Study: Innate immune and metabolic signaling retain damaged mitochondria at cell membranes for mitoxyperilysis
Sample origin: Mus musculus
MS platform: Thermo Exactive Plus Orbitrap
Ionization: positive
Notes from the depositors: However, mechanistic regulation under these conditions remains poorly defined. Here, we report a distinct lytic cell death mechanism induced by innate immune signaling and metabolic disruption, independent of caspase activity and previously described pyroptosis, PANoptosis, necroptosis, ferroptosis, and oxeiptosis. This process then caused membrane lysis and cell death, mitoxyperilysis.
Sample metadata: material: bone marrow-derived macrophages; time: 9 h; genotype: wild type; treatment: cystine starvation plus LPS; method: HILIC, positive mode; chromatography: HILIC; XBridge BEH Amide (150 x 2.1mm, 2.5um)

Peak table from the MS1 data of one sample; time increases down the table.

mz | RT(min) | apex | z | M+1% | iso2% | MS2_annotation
164.9477 | 15.20 | 3.3e6 | - | - | - |
408.9590 | 15.24 | 3.9e7 | 1 | 9 | 31 |
326.9560 | 15.24 | 1.6e7 | 1 | 6 | 31 |
254.9821 | 15.24 | 1.0e7 | 1 | 5 | - |
548.9213 | 15.24 | 6.8e6 | - | - | - |
630.9227 | 15.24 | 6.6e6 | 1 | 14 | 62 |
712.9253 | 15.24 | 6.2e6 | - | - | - |
194.0220 | 15.24 | 6.0e6 | 1 | 7 | - |
794.9278 | 15.24 | 5.4e6 | - | - | - |
714.9221 | 15.24 | 4.4e6 | - | - | - |
550.9184 | 15.24 | 4.2e6 | - | - | - |
876.9304 | 15.24 | 3.7e6 | - | - | - |
796.9248 | 15.24 | 3.7e6 | - | - | - |
490.9624 | 15.27 | 3.7e7 | 1 | 13 | 30 |
572.9649 | 15.27 | 2.5e7 | 1 | 12 | 31 |
654.9674 | 15.27 | 2.1e7 | 1 | 14 | 26 |
736.9700 | 15.27 | 1.6e7 | - | - | - |
818.9726 | 15.27 | 1.4e7 | 1 | 23 | 31 |
738.9665 | 15.27 | 4.2e6 | - | - | - |
358.0273 | 15.27 | 4.2e6 | 1 | 11 | - |
418.9878 | 15.27 | 3.6e6 | - | - | - |
500.9913 | 15.27 | 3.6e6 | 1 | 12 | - |
707.9906 | 15.27 | 3.2e6 | - | - | - |
830.9947 | 15.31 | 3.4e6 | 1 | 49 | - |
748.9908 | 15.35 | 3.2e6 | 1 | 47 | - |
871.9954 | 15.35 | 3.0e6 | 2 | 55 | - |
185.1146 | 15.38 | 3.4e8 | 1 | 9 | 1 |
789.9928 | 15.38 | 3.9e6 | 1 | 51 | - |
884.0179 | 15.42 | 5.3e6 | - | - | - |
843.0158 | 15.46 | 4.1e7 | 1 | 20 | 5 |
226.1045 | 15.46 | 1.6e7 | - | - | - |
308.1071 | 15.46 | 7.4e6 | 1 | 12 | - |
802.0153 | 15.46 | 7.0e6 | 2 | 56 | - |
720.0127 | 15.46 | 4.4e6 | 1 | 15 | - |
204.1228 | 15.46 | 3.5e6 | 1 | 8 | - |
263.0972 | 15.50 | 2.8e6 | - | - | - |
572.0642 | 15.53 | 6.7e6 | 1 | 22 | - |
834.5124 | 15.53 | 2.8e6 | 1 | 18 | - |
555.9553 | 15.57 | 2.8e6 | - | - | - |
169.9856 | 15.61 | 2.0e8 | 1 | 2 | 4 |
333.9910 | 15.61 | 9.5e7 | 1 | 7 | 5 |
579.9999 | 15.61 | 5.4e7 | 1 | 13 | 4 |
148.0037 | 15.61 | 5.3e7 | 1 | 2 | 5 |
251.9883 | 15.61 | 4.6e7 | 1 | 4 | 5 |
497.9974 | 15.61 | 4.5e7 | 1 | 11 | 4 |
415.9940 | 15.61 | 4.2e7 | 1 | 8 | 4 |
162.0499 | 15.61 | 3.5e7 | 1 | 6 | - |
662.0024 | 15.61 | 2.4e7 | 1 | 17 | 2 |
326.0553 | 15.61 | 2.1e7 | 1 | 11 | - |
644.9927 | 15.61 | 1.9e7 | 1 | 14 | - |
744.0051 | 15.61 | 1.7e7 | 1 | 18 | 3 |
398.9844 | 15.61 | 1.7e7 | - | - | - |
480.9877 | 15.61 | 1.5e7 | 1 | 9 | 8 |
562.9902 | 15.61 | 1.4e7 | 1 | 8 | 8 |
316.9814 | 15.61 | 1.4e7 | - | - | - |
826.0076 | 15.61 | 1.2e7 | 1 | 21 | 4 |
726.9953 | 15.61 | 8.6e6 | - | - | - |
226.0446 | 15.61 | 6.8e6 | 1 | 8 | - |
808.9979 | 15.61 | 6.6e6 | - | - | - |
391.0486 | 15.61 | 5.2e6 | 1 | 11 | - |
408.0583 | 15.61 | 4.7e6 | 1 | 11 | - |
637.0570 | 15.61 | 4.2e6 | 1 | 18 | - |
545.9816 | 15.61 | 3.9e6 | - | - | - |
627.9831 | 15.61 | 3.8e6 | - | - | - |
244.0526 | 15.61 | 3.4e6 | 1 | 8 | - |
891.0005 | 15.61 | 3.4e6 | - | - | - |
309.0459 | 15.61 | 3.3e6 | - | - | - |
555.0543 | 15.61 | 3.2e6 | 1 | 16 | - |
463.9780 | 15.61 | 3.1e6 | - | - | - |
294.9996 | 15.61 | 2.9e6 | - | - | - |
473.0518 | 15.61 | 2.8e6 | 1 | 12 | - |
490.0616 | 15.65 | 6.4e6 | 1 | 17 | - |
654.0668 | 15.65 | 3.8e6 | 1 | 23 | - |
205.0680 | 15.68 | 2.4e7 | 1 | 6 | - |
183.0991 | 15.68 | 3.4e6 | - | - | - |
226.1045 | 15.76 | 2.4e7 | 1 | 9 | - |
308.1071 | 15.76 | 1.1e7 | 1 | 11 | - |
204.1227 | 15.76 | 5.8e6 | 1 | 8 | - |
167.0313 | 15.76 | 5.2e6 | - | - | - |
435.0078 | 15.76 | 4.2e6 | - | - | - |
160.0343 | 15.80 | 6.8e6 | 1 | 5 | - |
324.0397 | 15.80 | 5.9e6 | 1 | 9 | - |
243.0946 | 15.83 | 6.5e6 | 1 | 7 | - |
186.9951 | 15.87 | 1.8e8 | - | - | - |
434.0069 | 15.87 | 2.3e7 | - | - | - |
271.0017 | 15.87 | 6.7e6 | 1 | 9 | - |
843.5174 | 15.87 | 4.6e6 | 1 | 15 | - |
761.5150 | 15.87 | 3.3e6 | 1 | 13 | - |
884.5195 | 15.91 | 4.1e6 | 1 | 16 | - |
802.0151 | 15.95 | 1.1e7 | 1 | 21 | - |
720.0127 | 15.95 | 6.5e6 | 1 | 19 | - |
268.9976 | 15.98 | 5.6e8 | 1 | 7 | - |
515.0069 | 15.98 | 2.1e8 | 1 | 14 | 3 |
433.0035 | 15.98 | 2.0e8 | - | - | - |
351.0004 | 15.98 | 1.2e8 | 1 | 9 | 2 |
597.0095 | 15.98 | 1.1e8 | 1 | 16 | 4 |
679.0108 | 15.98 | 8.6e7 | 1 | 17 | 4 |
761.0132 | 15.98 | 6.4e7 | 1 | 20 | 5 |
843.0157 | 15.98 | 5.5e7 | 1 | 23 | 5 |
884.0178 | 15.98 | 8.7e6 | 1 | 21 | - |
187.9984 | 15.98 | 8.0e6 | 1 | 20 | - |
802.5169 | 15.98 | 4.5e6 | 2 | 50 | - |
284.0713 | 16.06 | 4.4e6 | - | - | - |
809.0510 | 16.10 | 3.8e6 | 1 | 19 | - |
727.0485 | 16.10 | 3.7e6 | - | - | - |
768.0490 | 16.10 | 3.4e6 | 1 | 23 | - |
850.0513 | 16.10 | 3.3e6 | 1 | 18 | - |
891.0533 | 16.10 | 3.3e6 | - | - | - |
611.0799 | 16.13 | 6.6e7 | 1 | 15 | 3 |
529.0785 | 16.13 | 6.5e7 | 1 | 16 | 4 |
693.0823 | 16.13 | 5.4e7 | 1 | 16 | 3 |
775.0848 | 16.13 | 2.4e7 | 1 | 23 | 3 |
857.0874 | 16.13 | 1.2e7 | 1 | 24 | - |
782.1205 | 16.13 | 5.3e6 | - | - | - |
734.0842 | 16.13 | 4.1e6 | 1 | 17 | - |
864.1231 | 16.13 | 3.7e6 | 2 | 58 | - |
816.0867 | 16.13 | 3.5e6 | - | - | - |
365.0718 | 16.17 | 1.5e8 | 1 | 11 | 5 |
447.0750 | 16.17 | 1.1e8 | 1 | 12 | 4 |
707.1539 | 16.17 | 5.9e7 | 1 | 23 | 8 |
789.1565 | 16.17 | 4.1e7 | 1 | 24 | 7 |
871.1591 | 16.17 | 2.2e7 | 1 | 31 | 8 |
262.0873 | 16.17 | 8.9e6 | - | - | - |
302.1135 | 16.17 | 6.1e6 | 1 | 13 | - |
618.1157 | 16.17 | 6.1e6 | 1 | 15 | - |
659.1175 | 16.17 | 6.0e6 | 1 | 16 | - |
830.1585 | 16.17 | 5.5e6 | 2 | 64 | - |
700.1182 | 16.17 | 5.3e6 | 2 | 44 | - |
878.1949 | 16.17 | 4.4e6 | 2 | 81 | - |
707.6553 | 16.17 | 3.8e6 | - | - | - |
823.1227 | 16.17 | 3.8e6 | 2 | 64 | - |
871.6603 | 16.17 | 3.1e6 | - | - | - |
261.0872 | 16.21 | 1.9e9 | 1 | 9 | 4 | C8H18N2O4S [M+Na]+
283.0690 | 16.21 | 5.5e8 | 1 | 8 | 4 |
499.1859 | 16.21 | 1.1e8 | 1 | 15 | 8 |
543.1500 | 16.21 | 9.4e7 | 1 | 13 | 7 |
239.1055 | 16.21 | 8.4e7 | 1 | 9 | 4 | 4-(2-Hydroxyethyl)-1-piperazineethanesulfonic acid, C8H18N2O4S [M+H]+
625.1514 | 16.21 | 7.1e7 | 1 | 20 | 6 |
521.1679 | 16.21 | 6.4e7 | 1 | 18 | 9 |
803.2281 | 16.21 | 3.4e7 | 1 | 26 | 9 |
885.2305 | 16.21 | 2.1e7 | 1 | 31 | 11 |
781.2459 | 16.21 | 1.7e7 | - | - | - |
262.0849 | 16.21 | 1.2e7 | - | - | - |
759.2636 | 16.21 | 1.1e7 | - | - | - |
666.1533 | 16.21 | 9.2e6 | 2 | 47 | - |
748.1544 | 16.21 | 8.5e6 | 2 | 45 | - |
423.2125 | 16.21 | 7.8e6 | 1 | 14 | - |
796.1922 | 16.21 | 6.9e6 | 2 | 51 | - |
755.1901 | 16.21 | 6.1e6 | 2 | 48 | - |
714.1895 | 16.21 | 5.8e6 | 2 | 51 | - |
837.1926 | 16.21 | 5.4e6 | 1 | 49 | - |
741.1201 | 16.21 | 5.0e6 | 2 | 49 | - |
543.6515 | 16.21 | 4.4e6 | - | - | - |
577.1151 | 16.21 | 4.1e6 | 1 | 13 | - |
673.1890 | 16.21 | 3.6e6 | - | - | - |
789.6579 | 16.21 | 3.4e6 | 1 | 36 | - |
584.1507 | 16.21 | 3.4e6 | 2 | 44 | - |
625.6531 | 16.21 | 3.4e6 | - | - | - |
284.0657 | 16.21 | 3.0e6 | - | - | - |
477.2039 | 16.21 | 2.8e6 | - | - | - |
809.0508 | 16.28 | 4.0e6 | - | - | - |
490.9625 | 16.35 | 3.0e6 | - | - | - |
884.0180 | 16.43 | 9.6e6 | - | - | - |
720.0129 | 16.43 | 6.7e6 | 1 | 18 | - |
845.0211 | 16.43 | 2.9e6 | - | - | - |
843.5177 | 16.62 | 5.5e6 | 1 | 16 | - |
761.5150 | 16.62 | 3.5e6 | 1 | 15 | - |
802.0154 | 16.66 | 1.3e7 | 1 | 16 | - |
884.5197 | 16.66 | 4.7e6 | - | - | - |
638.0104 | 16.66 | 2.8e6 | - | - | - |
843.0157 | 16.70 | 5.8e7 | 1 | 22 | - |
720.5146 | 16.70 | 2.9e6 | - | - | - |
317.9961 | 16.74 | 7.9e6 | 1 | 5 | 4 |
517.0116 | 16.74 | 5.8e6 | - | - | - |
153.9907 | 16.74 | 5.2e6 | - | - | - |
564.0049 | 16.74 | 4.5e6 | 1 | 15 | - |
482.0024 | 16.74 | 3.6e6 | 1 | 13 | - |
235.9935 | 16.74 | 2.8e6 | - | - | - |
286.0890 | 16.81 | 2.7e6 | - | - | - |
298.0241 | 16.93 | 9.4e6 | 1 | 6 | - |
544.0338 | 16.96 | 4.1e6 | 1 | 14 | - |
462.0302 | 16.96 | 2.9e6 | 1 | 16 | - |
134.0187 | 17.00 | 1.1e7 | 1 | 3 | - |
176.0405 | 17.04 | 1.6e8 | 1 | 4 | - |
136.0480 | 17.04 | 1.4e8 | 1 | 4 | - |
154.0585 | 17.04 | 1.4e8 | 1 | 5 | - |
340.0458 | 17.04 | 7.5e7 | 1 | 8 | 1 |
586.0548 | 17.04 | 4.6e7 | 1 | 14 | 3 |
504.0523 | 17.04 | 3.9e7 | 1 | 12 | 2 |
132.0766 | 17.04 | 3.3e7 | 1 | 4 | - |
258.0431 | 17.04 | 3.3e7 | 1 | 6 | - |
422.0489 | 17.04 | 3.1e7 | 1 | 11 | 1 |
668.0574 | 17.04 | 2.2e7 | 1 | 19 | 3 |
750.0586 | 17.04 | 1.7e7 | 1 | 22 | 6 |
411.0941 | 17.04 | 1.5e7 | 1 | 12 | - |
329.0910 | 17.04 | 1.4e7 | 1 | 7 | - |
832.0626 | 17.04 | 1.2e7 | 1 | 24 | 6 |
575.1000 | 17.04 | 1.0e7 | 1 | 16 | 4 |
657.1026 | 17.04 | 9.3e6 | 1 | 21 | 5 |
307.1092 | 17.04 | 8.2e6 | 1 | 7 | - |
493.0974 | 17.04 | 6.7e6 | 1 | 16 | - |
739.1052 | 17.04 | 4.0e6 | 1 | 28 | - |
646.1477 | 17.04 | 3.9e6 | - | - | - |
755.5359 | 17.04 | 3.8e6 | 1 | 10 | - |
482.1426 | 17.04 | 3.7e6 | - | - | - |
796.5379 | 17.04 | 3.6e6 | 2 | 50 | - |
285.1274 | 17.04 | 3.4e6 | - | - | - |
878.5405 | 17.04 | 3.4e6 | 1 | 22 | - |
158.0299 | 17.04 | 3.1e6 | - | - | - |
821.1076 | 17.04 | 3.0e6 | 1 | 18 | - |
837.5383 | 17.07 | 3.8e6 | 1 | 19 | - |
184.0943 | 17.15 | 1.8e7 | - | - | - |
802.5168 | 17.22 | 4.7e6 | - | - | - |
406.1309 | 17.34 | 6.9e7 | 1 | 15 | 2 | Gal.beta.1-4GlcNAc, C14H25NO11 [M+Na]+
164.0292 | 17.34 | 1.7e7 | - | - | - |
328.0345 | 17.34 | 1.6e7 | 1 | 9 | - |
574.0434 | 17.34 | 7.1e6 | - | - | - |
492.0409 | 17.34 | 5.0e6 | 1 | 14 | - |
410.0376 | 17.34 | 3.9e6 | 1 | 12 | - |
656.0460 | 17.37 | 3.2e6 | 1 | 19 | - |
298.0241 | 17.41 | 1.2e7 | 1 | 7 | - |
134.0187 | 17.41 | 8.3e6 | 1 | 4 | - |
544.0337 | 17.41 | 7.9e6 | 1 | 13 | 4 |
462.0302 | 17.41 | 5.4e6 | 1 | 13 | - |
626.0351 | 17.41 | 4.0e6 | 1 | 20 | - |
380.0269 | 17.41 | 3.6e6 | 1 | 10 | - |
708.0377 | 17.41 | 3.6e6 | - | - | - |
284.0084 | 17.49 | 2.7e7 | 1 | 7 | 1 |
120.0030 | 17.49 | 1.2e7 | 1 | 3 | - |
530.0178 | 17.49 | 1.1e7 | 1 | 13 | 3 |
448.0144 | 17.49 | 8.6e6 | 1 | 12 | 3 |
612.0193 | 17.49 | 6.4e6 | 1 | 15 | 5 |
694.0219 | 17.49 | 5.6e6 | 1 | 16 | 3 |
776.0244 | 17.49 | 4.0e6 | 1 | 22 | - |
366.0112 | 17.49 | 3.9e6 | 1 | 8 | - |
858.0270 | 17.49 | 3.1e6 | 1 | 22 | - |
104.1068 | 17.71 | 3.8e8 | 1 | 0 | - |
280.0911 | 17.71 | 1.7e8 | 1 | 9 | 1 | C8H20NO6P [M+Na]+
362.0940 | 17.71 | 4.6e7 | 1 | 10 | 2 |
105.1102 | 17.71 | 2.1e7 | 1 | 2 | - |
537.1943 | 17.71 | 2.0e7 | 1 | 17 | - | C16H40N2NaO12P2+
526.1006 | 17.71 | 1.1e7 | 1 | 15 | - |
444.0971 | 17.71 | 1.0e7 | 1 | 13 | - |
302.0730 | 17.71 | 6.7e6 | 1 | 9 | - |
608.1031 | 17.71 | 6.5e6 | 1 | 16 | - |
207.2064 | 17.71 | 5.6e6 | - | - | - |
258.1094 | 17.71 | 4.4e6 | - | - | - |
690.1044 | 17.71 | 4.1e6 | 1 | 18 | - |
198.9740 | 17.71 | 4.0e6 | - | - | - |
221.0181 | 17.71 | 3.2e6 | - | - | - |
619.1955 | 17.71 | 3.1e6 | - | - | - |
296.0650 | 17.71 | 2.9e6 | - | - | - |
350.9170 | 17.82 | 6.3e6 | - | - | - |
596.9687 | 17.82 | 5.1e6 | - | - | - |
555.9658 | 17.82 | 4.5e6 | 1 | 9 | - |
191.0400 | 17.82 | 4.4e6 | - | - | - |
637.9683 | 17.82 | 4.2e6 | - | - | - |
678.9276 | 17.82 | 4.1e6 | 1 | 13 | - |
678.9704 | 17.82 | 3.9e6 | 1 | 13 | - |
186.9117 | 17.82 | 3.8e6 | - | - | - |
596.9264 | 17.82 | 3.7e6 | 1 | 13 | - |
142.9479 | 17.82 | 3.6e6 | - | - | - |
328.9351 | 17.82 | 3.4e6 | - | - | - |
492.9414 | 17.82 | 3.4e6 | 1 | 10 | - |
719.9708 | 17.82 | 3.3e6 | 1 | 14 | - |
355.0453 | 17.82 | 2.8e6 | 1 | 9 | - |
574.9440 | 17.82 | 2.8e6 | 1 | 12 | - |
268.9144 | 17.86 | 5.2e6 | - | - | - |
246.9325 | 17.86 | 4.9e6 | - | - | - |
760.9301 | 17.86 | 3.0e6 | 1 | 17 | - |
760.9728 | 17.90 | 3.1e6 | - | - | - |
514.9657 | 17.93 | 3.4e6 | - | - | - |
314.0189 | 17.97 | 1.4e7 | 1 | 8 | - |
150.0136 | 17.97 | 1.3e7 | 1 | 4 | - |
560.0276 | 17.97 | 5.4e6 | 1 | 14 | 5 |
478.0252 | 17.97 | 4.8e6 | 1 | 12 | - |
642.0300 | 17.97 | 3.1e6 | 1 | 17 | - |
396.0219 | 17.97 | 2.9e6 | 1 | 10 | - |
260.0263 | 18.01 | 4.2e6 | - | - | - |
424.0321 | 18.01 | 3.1e6 | - | - | - |
220.0664 | 18.16 | 3.2e6 | - | - | - |
164.9203 | 18.27 | 1.8e7 | - | - | - |
246.9229 | 18.27 | 7.1e6 | - | - | - |
328.9255 | 18.27 | 6.5e6 | - | - | - |
667.9744 | 18.27 | 4.9e6 | 1 | 11 | - |
410.9285 | 18.27 | 4.8e6 | - | - | - |
585.9719 | 18.27 | 4.6e6 | 2 | 37 | - |
626.9725 | 18.27 | 4.1e6 | 1 | 11 | - |
492.9319 | 18.27 | 4.0e6 | - | - | - |
708.9749 | 18.27 | 3.6e6 | 1 | 12 | - |
574.9342 | 18.27 | 3.3e6 | - | - | - |
656.9363 | 18.27 | 3.3e6 | - | - | - |
749.9752 | 18.27 | 3.1e6 | - | - | - |
738.9391 | 18.27 | 2.8e6 | - | - | - |
365.1042 | 18.31 | 3.2e6 | 1 | 14 | - |
203.0523 | 18.35 | 5.5e6 | - | - | - |
225.0341 | 18.35 | 3.4e6 | - | - | - |
761.0132 | 18.46 | 6.8e7 | 1 | 19 | 5 |
515.0069 | 18.50 | 2.1e8 | 1 | 14 | - |
597.0095 | 18.50 | 1.2e8 | 1 | 16 | 4 |
679.0108 | 18.50 | 9.0e7 | 1 | 18 | 4 |
435.0078 | 18.69 | 4.5e6 | - | - | - |
433.0035 | 18.80 | 2.0e8 | 1 | 11 | - |
351.0004 | 18.84 | 1.4e8 | 1 | 9 | - |
268.9976 | 18.88 | 6.2e8 | - | - | - |
271.0017 | 18.88 | 7.3e6 | - | - | - |
186.9951 | 18.95 | 2.0e8 | 1 | 5 | - |
104.9922 | 18.99 | 2.2e8 | 1 | 2 | - |
270.0010 | 18.99 | 4.2e7 | - | - | - |
244.9534 | 19.03 | 7.2e6 | - | - | - |
254.9822 | 19.03 | 3.4e6 | - | - | - |
568.1832 | 19.18 | 1.1e7 | 1 | 23 | 5 |
164.9298 | 19.41 | 1.8e7 | - | - | - |
207.9719 | 19.41 | 1.6e7 | 1 | 3 | 1 |
289.9744 | 19.41 | 7.7e6 | 1 | 5 | 2 |
371.9772 | 19.41 | 5.5e6 | 1 | 7 | - |
453.9804 | 19.41 | 3.8e6 | 1 | 10 | - |
613.1569 | 19.48 | 4.3e6 | 1 | 20 | 7 |
635.1390 | 19.48 | 4.0e6 | 1 | 24 | - |
657.1211 | 19.48 | 3.0e6 | 1 | 24 | - |
185.9901 | 19.52 | 1.2e7 | - | - | - |
164.0081 | 19.56 | 6.7e6 | 1 | 3 | - |
142.9479 | 19.64 | 5.8e6 | - | - | - |
771.2605 | 19.71 | 6.1e6 | 1 | 32 | 7 |
234.1443 | 19.87 | 4.2e6 | 1 | 8 | - |
228.0368 | 19.99 | 8.9e6 | 1 | 6 | 1 |
310.0393 | 19.99 | 4.7e6 | 1 | 8 | - |
275.1706 | 20.06 | 6.1e6 | 1 | 10 | - |
770.2765 | 20.14 | 4.6e6 | 1 | 27 | 8 |
206.0549 | 20.30 | 2.0e7 | 1 | 5 | 1 |
262.1502 | 20.30 | 8.5e6 | 1 | 10 | - |
142.0263 | 20.30 | 5.0e6 | 1 | 3 | - |
232.1399 | 20.34 | 3.5e6 | 1 | 8 | - |
184.0731 | 20.38 | 5.6e7 | 1 | 5 | 1 | C5H15NO4P+
218.1495 | 20.38 | 9.5e6 | 1 | 10 | - | C9H20N3O3+
131.1178 | 20.38 | 9.4e6 | 1 | 7 | - | 1-Piperazineethanol, C6H14N2O [M+H]+
730.2350 | 20.42 | 5.8e6 | 1 | 31 | 7 | C26H45NNaO21+
658.3391 | 20.50 | 5.3e6 | 3 | 109 | - |
289.1609 | 20.57 | 2.8e6 | 1 | 11 | - |
246.1553 | 20.61 | 3.0e7 | 1 | 9 | - | C9H20N5O3+
275.1705 | 20.69 | 5.5e6 | 1 | 11 | - |
234.1442 | 20.73 | 3.0e6 | 1 | 10 | - |
218.1494 | 20.89 | 3.0e7 | 1 | 10 | 1 | C9H20N3O3+
240.1312 | 20.89 | 5.4e6 | 1 | 9 | - | C9H19N3NaO3+
261.1549 | 21.01 | 2.8e6 | 1 | 10 | - | C10H21N4O4+
156.0766 | 21.54 | 5.8e6 | - | - | - | histidine, C6H9N3O2 [M+H]+
232.1399 | 21.54 | 4.2e6 | 1 | 9 | - | C8H18N5O3+
204.1339 | 21.70 | 1.7e7 | 1 | 8 | 1 |
399.1433 | 21.98 | 1.6e7 | 1 | 16 | 4 | S-adenosyl-L-methionine, C15H22N6O5S [M+H]+
203.1500 | 21.98 | 4.2e6 | 1 | 8 | - |
124.0868 | 22.06 | 4.1e7 | - | - | - |
271.2624 | 22.06 | 3.9e6 | - | - | - |
157.9746 | 22.06 | 3.1e6 | 1 | 5 | 41 |
260.1961 | 22.10 | 1.1e7 | 1 | 13 | - | C12H26N3O3+
246.1806 | 22.18 | 4.7e6 | 1 | 13 | - | C11H24N3O3+
161.1283 | 22.38 | 1.2e7 | 1 | 7 | - |
144.1018 | 22.38 | 7.3e6 | 1 | 8 | - | C7H14NO2+
189.1595 | 22.38 | 4.8e6 | 1 | 10 | - | C9H21N2O2+
175.1186 | 22.50 | 1.6e8 | 1 | 6 | - | Arginine, C6H14N4O2 [M+H]+
147.1126 | 22.50 | 4.1e7 | 1 | 0 | - |
130.0861 | 22.50 | 2.9e7 | 1 | 6 | - | C6H12NO2+
169.0945 | 22.50 | 5.5e6 | 1 | 5 | - |
84.0807 | 22.50 | 4.2e6 | 1 | 6 | - |
148.1159 | 22.50 | 2.9e6 | 1 | 2 | - |
130.0973 | 22.54 | 7.1e6 | 1 | 6 | - |
127.0977 | 22.54 | 3.7e6 | 1 | 6 | - | C5H11N4+
197.1006 | 22.54 | 3.3e6 | 1 | 7 | - | Arginine, C6H14N4O2 [M+Na]+
124.0868 | 22.62 | 6.2e6 | - | - | - |
146.1650 | 22.62 | 2.9e6 | 1 | 6 | - |
124.0868 | 22.78 | 1.5e7 | - | - | - |
98.0712 | 22.78 | 2.8e6 | - | - | - | C4H8N3+
325.1593 | 22.86 | 2.0e7 | 1 | 12 | 1 |
347.1412 | 22.86 | 3.2e6 | 1 | 14 | - | C12H24N2NaO8+
487.2122 | 22.90 | 4.8e6 | 1 | 17 | 4 | C18H35N2O13+
124.0868 | 23.14 | 5.7e6 | 1 | 8 | - |
124.0868 | 23.34 | 3.6e6 | - | - | - |
343.6454 | 26.13 | 2.9e6 | - | - | - |
343.1436 | 26.33 | 1.1e7 | - | - | - |
142.0348 | 28.46 | 1.1e7 | 1 | 13 | 16 |
160.0454 | 28.46 | 4.0e6 | 1 | 4 | - |
184.0453 | 28.66 | 3.2e6 | 1 | 13 | 15 |
124.0243 | 28.90 | 7.4e6 | 1 | 5 | - |
74.0963 | 32.49 | 1.4e7 | 1 | 5 | - |
98.9752 | 32.85 | 2.8e6 | 1 | 3 | - |
158.0124 | 33.26 | 3.0e6 | 1 | 5 | - |
60.0446 | 36.63 | 3.1e7 | 1 | 0 | - |
297.2779 | 38.45 | 4.0e6 | - | - | - |
271.2624 | 38.49 | 5.4e6 | 1 | 18 | - | C17H35O2+
314.3044 | 41.60 | 4.5e6 | - | - | - | C19H40NO2+
60.0446 | 41.69 | 3.7e7 | 1 | 5 | 1 |
85.0759 | 42.01 | 3.3e6 | 1 | 4 | - | C4H9N2+
122.0963 | 42.66 | 3.0e6 | 1 | 7 | - |
155.9741 | 42.99 | 2.8e7 | - | - | - |
566.9208 | 42.99 | 8.2e6 | 1 | 42 | 14 |
525.8946 | 42.99 | 5.7e6 | - | - | - |
157.9745 | 42.99 | 4.1e6 | - | - | - |
199.0010 | 42.99 | 3.4e6 | - | - | - |
167.1540 | 43.43 | 2.9e6 | 1 | 9 | - | C10H19N2+
139.1228 | 43.55 | 4.9e6 | 1 | 8 | - |
570.9152 | 43.88 | 2.9e6 | 1 | 30 | 5 |
